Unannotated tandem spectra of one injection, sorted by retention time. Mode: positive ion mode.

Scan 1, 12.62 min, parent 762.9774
677.971	999
721.942	553
695.969	423
602.034	413
739.943	311
540.009	292
150.936	241
678.956	240
740.051	223
721.840	180

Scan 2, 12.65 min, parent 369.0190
313.379	999
158.919	828
136.116	785
100.971	735
276.974	714
300.998	706
120.980	699
264.848	678
280.973	599
243.864	592

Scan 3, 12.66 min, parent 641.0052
602.033	999
577.888	511
520.834	502
536.151	473
214.939	426
474.256	412
602.111	388
562.745	383
486.952	350
395.784	346

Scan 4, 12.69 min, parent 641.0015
602.033	999
535.407	472
622.011	397
356.856	342
230.897	308
336.788	279
550.318	264
601.973	256
456.758	241
618.829	227

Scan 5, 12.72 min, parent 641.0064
602.031	999
602.014	819
622.035	483
386.731	408
563.330	389
430.316	382
605.023	352
455.920	340
302.905	318
340.877	318

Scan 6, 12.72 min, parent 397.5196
115.960	999
133.971	260
113.963	254
287.966	141
338.986	133
331.950	98
177.978	90
373.962	72
307.984	71
348.992	67

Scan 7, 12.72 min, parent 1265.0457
644.009	999
645.024	380
622.023	251
644.985	150
1173.822	112
721.929	110
865.870	109
752.581	105
773.754	104
279.912	101

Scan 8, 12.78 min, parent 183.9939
97.970	999
113.964	405
116.972	202
131.975	169
136.950	122
141.959	117
159.089	113
128.934	98
98.971	96
99.967	91

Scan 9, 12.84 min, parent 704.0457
644.006	999
248.910	190
645.033	152
611.832	148
602.037	140
604.028	130
471.349	120
644.415	115
563.490	112
540.012	109

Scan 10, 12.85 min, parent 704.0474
644.021	999
645.021	344
602.023	298
622.044	219
458.268	175
502.837	140
229.080	133
244.874	133
665.996	118
487.244	102

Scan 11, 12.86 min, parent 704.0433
644.004	999
644.998	314
282.812	192
551.701	167
214.928	148
514.903	146
528.625	146
695.975	144
457.910	140
415.890	139

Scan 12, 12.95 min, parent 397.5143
115.961	999
133.969	566
332.944	267
227.931	262
351.975	233
247.933	230
254.936	222
331.963	216
355.968	216
337.848	172

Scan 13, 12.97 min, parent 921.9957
922.004	999
622.032	407
510.745	176
298.856	163
687.793	151
729.967	144
735.932	142
159.971	138
459.229	138
864.673	131

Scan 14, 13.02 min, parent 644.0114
644.013	999
602.025	460
639.968	182
641.024	138
540.013	136
631.021	116
473.763	103
541.998	101
619.957	100
453.277	83

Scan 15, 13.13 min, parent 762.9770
677.968	999
721.952	394
602.038	269
695.976	228
696.968	199
582.015	158
697.972	150
413.970	145
675.991	133
721.862	117

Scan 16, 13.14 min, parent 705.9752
644.016	999
619.952	163
622.042	153
603.041	144
292.778	123
410.262	123
582.004	113
592.703	100
566.759	88
602.050	88

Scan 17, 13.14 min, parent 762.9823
677.966	999
739.970	597
721.975	561
695.972	285
539.997	244
478.972	225
602.011	223
378.960	199
678.955	189
603.010	187

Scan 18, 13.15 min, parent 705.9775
644.016	999
705.977	153
602.025	108
622.018	76
645.028	76
580.935	75
576.956	74
418.190	73
364.853	68
589.771	65

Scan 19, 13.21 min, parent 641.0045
602.034	999
330.998	246
582.072	244
599.626	197
423.270	193
579.698	172
502.798	170
434.002	167
603.041	149
563.837	146

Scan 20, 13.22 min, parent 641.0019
602.023	999
603.028	318
641.002	238
472.799	132
604.019	119
298.873	105
637.984	102
602.148	98
246.981	95
510.994	87

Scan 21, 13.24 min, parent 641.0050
602.021	999
540.016	146
603.048	128
505.377	120
518.037	106
410.822	100
622.033	98
336.032	95
641.014	95
351.974	91

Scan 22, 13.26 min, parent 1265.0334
644.010	999
622.044	235
129.051	104
644.226	100
645.025	81
549.906	77
644.991	75
1024.860	66
660.915	62
574.849	59

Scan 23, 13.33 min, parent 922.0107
922.002	999
297.247	185
879.349	151
906.221	151
602.043	147
621.962	143
711.916	130
838.835	124
731.953	122
439.221	114

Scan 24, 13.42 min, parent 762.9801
677.971	999
721.955	807
602.022	709
695.962	572
539.980	321
678.948	298
739.943	212
591.944	210
693.984	190
206.967	172

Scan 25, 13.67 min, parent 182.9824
97.975	999
113.975	259
113.965	241
131.985	236
136.952	183
116.969	143
135.044	143
112.085	140
142.952	136
141.959	131

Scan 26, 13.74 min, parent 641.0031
602.018	999
640.995	226
603.010	223
582.042	171
603.044	143
357.893	133
414.245	132
519.999	123
604.063	122
539.983	107

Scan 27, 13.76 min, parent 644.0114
644.005	999
602.011	540
582.013	191
204.973	165
309.974	144
603.061	144
424.826	140
312.012	135
552.759	123
286.990	114

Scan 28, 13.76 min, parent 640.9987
602.028	999
540.006	211
301.147	170
601.952	170
537.977	163
425.258	128
603.035	124
405.982	108
523.986	99
393.913	92

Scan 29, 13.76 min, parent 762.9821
677.960	999
602.029	380
721.948	325
695.976	271
722.922	206
705.945	201
324.809	196
333.960	184
739.834	156
707.005	150

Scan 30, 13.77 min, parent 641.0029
602.021	999
320.982	214
310.981	199
603.015	196
290.887	174
300.973	171
631.035	168
582.034	165
638.064	163
491.149	153

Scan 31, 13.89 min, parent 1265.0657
644.022	999
645.025	307
930.703	122
644.091	117
267.115	90
626.811	90
900.605	80
620.646	76
595.765	75
1122.789	74

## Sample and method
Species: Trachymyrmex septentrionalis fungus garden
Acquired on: maXis
Preparation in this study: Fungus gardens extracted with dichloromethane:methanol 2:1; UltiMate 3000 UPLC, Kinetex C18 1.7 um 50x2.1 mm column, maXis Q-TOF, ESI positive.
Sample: method: reverse phase C18, ESI positive, maXis Q-TOF; extract: dichloromethane-methanol 2:1; latitude and longitude as deposited: 34.68 N, 78.60 W; material: fungus garden
Title: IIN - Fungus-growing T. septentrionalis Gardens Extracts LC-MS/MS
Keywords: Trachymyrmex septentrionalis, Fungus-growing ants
